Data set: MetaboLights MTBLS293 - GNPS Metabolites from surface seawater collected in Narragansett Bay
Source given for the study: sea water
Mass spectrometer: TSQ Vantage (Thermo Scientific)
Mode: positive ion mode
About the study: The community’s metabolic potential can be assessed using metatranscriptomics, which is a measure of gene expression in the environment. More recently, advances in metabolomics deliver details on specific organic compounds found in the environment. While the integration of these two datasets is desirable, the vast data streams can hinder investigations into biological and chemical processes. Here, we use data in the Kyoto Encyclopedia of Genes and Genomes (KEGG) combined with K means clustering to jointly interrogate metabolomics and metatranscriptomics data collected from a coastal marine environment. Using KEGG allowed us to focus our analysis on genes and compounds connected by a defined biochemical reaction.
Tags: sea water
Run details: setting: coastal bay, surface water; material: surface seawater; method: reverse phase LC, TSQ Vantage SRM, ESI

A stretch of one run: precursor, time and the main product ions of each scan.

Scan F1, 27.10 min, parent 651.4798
+ (up to 15%): 372.855	380.201	409.411	473.314	479.219	508.425	521.203	531.285	560.401	569.454	578.287	587.395	588.854	592.098	594.221	634.208
++ (15 to 50%): 351.159	471.408	514.762	592.820	593.380	597.208	614.831	618.235
+++ (over 50%): 337.260	582.899	591.270	633.339

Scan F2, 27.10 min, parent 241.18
+ (up to 15%): 121.136	149.022	157.070	167.133	191.053	202.981	205.241	212.106	213.140	217.929	223.066
+++ (over 50%): 185.012

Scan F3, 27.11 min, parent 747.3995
+ (up to 15%): 339.226	347.260	477.137	491.191	507.085	540.431	547.969	551.593	568.870	569.423	595.093	602.312	607.424	621.155	627.534	628.831	631.750	637.661	691.125	701.271	701.792	703.984	715.981
++ (15 to 50%): 610.838	678.958	687.463	729.404
+++ (over 50%): 337.229

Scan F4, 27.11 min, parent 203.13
+ (up to 15%): 97.112	143.069	146.983	160.950	162.138	170.994	175.138	176.142	186.148
+++ (over 50%): 185.069

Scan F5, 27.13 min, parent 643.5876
++ (15 to 50%): 233.034	319.306	359.269	393.663	400.747	447.155	469.388	471.492	472.566	479.052	527.063	582.497	583.212	585.072	597.721	598.366	599.667	600.380	606.978	614.541	615.475	616.581	624.572	635.379
+++ (over 50%): 507.009	596.820	625.084	625.633

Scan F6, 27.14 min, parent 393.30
+ (up to 15%): 150.950	167.094	177.157	205.114	211.955	225.224	226.188	247.253	263.084	272.300	275.881	292.225	301.084	336.351	337.272	343.279	352.019	375.865
++ (15 to 50%): 231.125	244.827	257.158	267.159	279.160	311.368	323.239	325.187	375.205
+++ (over 50%): 281.219

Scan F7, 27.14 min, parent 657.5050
+ (up to 15%): 266.139	403.339	443.405	453.176	481.142	485.497	521.024	531.220	572.886	588.724	593.482	594.532	597.710	599.025	611.479	612.057	620.212	628.089	629.369	642.227	643.645
++ (15 to 50%): 343.078	349.420	551.433	639.196	640.315
+++ (over 50%): 319.134	375.267

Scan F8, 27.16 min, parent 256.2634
+ (up to 15%): 81.054	82.998	86.030	97.044	101.989	107.127	115.869	121.163	127.913	129.992	144.135	171.104	172.161	175.070	186.091	194.136	196.867	198.813	200.226	201.878	213.041	223.044	228.222	235.096	238.009	242.098
++ (15 to 50%): 87.952
+++ (over 50%): 256.267

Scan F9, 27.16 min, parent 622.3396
+ (up to 15%): 308.198	357.369	455.331	487.404	505.385	507.366	528.010	563.667	564.566	565.104	586.410
++ (15 to 50%): 211.829	260.083	384.988	477.332	501.219	502.495	535.288	563.163	577.116	578.342	589.401	603.396	604.186	604.902
+++ (over 50%): 561.301	562.323	622.340

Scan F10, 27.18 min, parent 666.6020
+ (up to 15%): 349.193	455.445	501.090	530.949	543.059	549.051	615.476	649.395
++ (15 to 50%): 411.114	454.399	507.139	515.081	521.522	529.683	547.309	567.371	579.236	585.208	597.743	598.482	610.185	620.613	630.688	638.499	648.164
+++ (over 50%): 606.364	607.334	648.847

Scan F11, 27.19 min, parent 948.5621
++ (15 to 50%): 385.206	400.418	517.141	561.445	631.596	645.280	649.474	663.909	743.726	751.123	759.624	768.281	769.161	808.176	847.606	853.325	858.198	879.122	884.794	915.368	930.811
+++ (over 50%): 617.313	618.570	667.799	669.421	779.830	860.687	865.583

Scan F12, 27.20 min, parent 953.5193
+ (up to 15%): 405.024	517.347	651.186	679.899	705.481	791.404
++ (15 to 50%): 677.255
+++ (over 50%): 679.235
